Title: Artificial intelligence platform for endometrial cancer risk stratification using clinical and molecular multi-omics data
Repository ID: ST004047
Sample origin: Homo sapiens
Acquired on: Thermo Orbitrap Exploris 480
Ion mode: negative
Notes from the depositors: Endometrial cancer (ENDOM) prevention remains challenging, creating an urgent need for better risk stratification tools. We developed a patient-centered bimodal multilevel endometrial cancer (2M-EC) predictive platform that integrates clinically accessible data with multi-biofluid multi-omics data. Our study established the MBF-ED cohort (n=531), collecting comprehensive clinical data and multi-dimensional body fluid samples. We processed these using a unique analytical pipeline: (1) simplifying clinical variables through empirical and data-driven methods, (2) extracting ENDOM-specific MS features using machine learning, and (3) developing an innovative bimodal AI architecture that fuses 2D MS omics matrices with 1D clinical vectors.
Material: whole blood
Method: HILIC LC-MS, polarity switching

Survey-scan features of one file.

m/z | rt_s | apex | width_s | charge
257.036 | 360 | 9.8e5 | 9 | -
184.098 | 361 | 6.3e5 | 6 | -
826.723 | 361 | 6.3e5 | 12 | 1
806.752 | 361 | 5.2e5 | 5 | 1
490.857 | 361 | 5.1e6 | 24 | -
742.778 | 361 | 2.0e6 | 24 | -
492.855 | 361 | 1.8e6 | 25 | -
644.801 | 361 | 1.3e6 | 28 | -
924.699 | 361 | 1.2e6 | 11 | 1
105.019 | 361 | 6.1e5 | 7 | -
434.948 | 361 | 5.5e5 | 19 | -
726.747 | 361 | 5.0e5 | 14 | -
840.754 | 362 | 3.2e6 | 20 | 1
142.975 | 362 | 2.1e6 | 21 | -
156.982 | 362 | 1.7e6 | 5 | -
1022.675 | 362 | 1.3e6 | 6 | 1
744.778 | 362 | 1.3e6 | 13 | -
312.932 | 362 | 1.2e6 | 21 | -
854.743 | 362 | 1.1e6 | 7 | -
824.724 | 362 | 1.1e6 | 11 | -
855.742 | 362 | 1.0e6 | 8 | 1
922.701 | 362 | 9.4e5 | 10 | 1
338.929 | 362 | 9.3e5 | 14 | -
1120.653 | 362 | 8.3e5 | 7 | 1
159.992 | 362 | 7.9e5 | 20 | -
646.801 | 362 | 7.9e5 | 25 | -
844.752 | 362 | 7.4e5 | 9 | -
902.735 | 362 | 6.3e5 | 9 | -
853.746 | 362 | 6.1e5 | 9 | -
157.002 | 362 | 5.5e5 | 20 | -
336.971 | 362 | 5.1e5 | 20 | -
942.730 | 362 | 4.6e5 | 20 | -
510.886 | 362 | 4.5e5 | 15 | -
804.757 | 362 | 4.5e5 | 9 | -
875.709 | 362 | 4.2e5 | 9 | 1
904.234 | 362 | 4.2e5 | 13 | 1
506.889 | 363 | 6.8e6 | 21 | 1
590.833 | 363 | 6.1e6 | 20 | 1
310.935 | 363 | 5.5e6 | 22 | -
604.866 | 363 | 4.7e6 | 19 | -
410.910 | 363 | 2.6e6 | 21 | 1
938.731 | 363 | 1.9e6 | 17 | 1
745.854 | 363 | 1.2e6 | 15 | -
650.875 | 363 | 1.1e6 | 13 | -
551.901 | 363 | 1.1e6 | 13 | -
1038.707 | 363 | 1.0e6 | 8 | 1
649.878 | 363 | 9.9e5 | 13 | -
1020.678 | 363 | 9.7e5 | 9 | 1
1036.708 | 363 | 9.6e5 | 18 | -
805.755 | 363 | 9.1e5 | 6 | -
76.313 | 363 | 7.1e5 | 17 | -
1118.656 | 363 | 6.7e5 | 9 | 1
1071.665 | 363 | 6.3e5 | 7 | 1
240.952 | 363 | 6.0e5 | 10 | -
972.689 | 363 | 5.3e5 | 9 | -
1001.710 | 363 | 4.6e5 | 16 | 1
770.773 | 363 | 4.4e5 | 9 | -
1070.667 | 363 | 4.3e5 | 7 | -
756.766 | 363 | 4.3e5 | 7 | 1
574.819 | 363 | 4.3e5 | 8 | -
980.743 | 363 | 3.9e6 | 12 | -
286.060 | 363 | 3.8e6 | 7 | -
982.741 | 363 | 3.4e6 | 11 | -
606.864 | 363 | 2.2e6 | 19 | 1
788.786 | 363 | 2.0e6 | 15 | 1
130.051 | 363 | 2.0e6 | 3 | -
166.018 | 363 | 1.9e6 | 7 | -
984.739 | 363 | 1.4e6 | 7 | 1
952.723 | 363 | 7.6e5 | 7 | 1
356.941 | 363 | 7.4e5 | 16 | -
951.724 | 363 | 7.4e5 | 8 | -
491.861 | 363 | 5.8e5 | 25 | -
1189.609 | 363 | 4.4e5 | 9 | 1
690.808 | 364 | 2.1e6 | 17 | 1
886.763 | 364 | 2.0e6 | 12 | -
1078.719 | 364 | 1.9e6 | 8 | 1
454.918 | 364 | 1.4e6 | 13 | 1
1176.697 | 364 | 8.3e5 | 8 | 1
71.876 | 364 | 5.3e5 | 11 | -
87.200 | 364 | 4.9e5 | 16 | -
632.861 | 364 | 4.2e5 | 7 | -
479.949 | 365 | 7.0e6 | 8 | -
744.853 | 365 | 6.2e6 | 9 | -
577.926 | 365 | 4.2e6 | 8 | 1
675.903 | 365 | 3.0e6 | 7 | 1
842.830 | 365 | 2.7e6 | 8 | -
813.815 | 365 | 2.6e6 | 7 | 1
617.861 | 365 | 2.3e6 | 8 | 1
589.838 | 365 | 1.7e6 | 20 | -
911.792 | 365 | 1.7e6 | 7 | -
689.813 | 365 | 1.6e6 | 18 | -
940.731 | 365 | 1.5e6 | 17 | -
437.938 | 365 | 1.5e6 | 7 | -
773.879 | 365 | 1.5e6 | 7 | 1
903.733 | 365 | 1.0e6 | 7 | 1
1009.769 | 365 | 9.8e5 | 6 | -
871.857 | 365 | 8.3e5 | 6 | -
716.841 | 365 | 5.2e5 | 8 | -
967.755 | 365 | 4.4e5 | 7 | -
704.929 | 365 | 4.3e5 | 7 | -
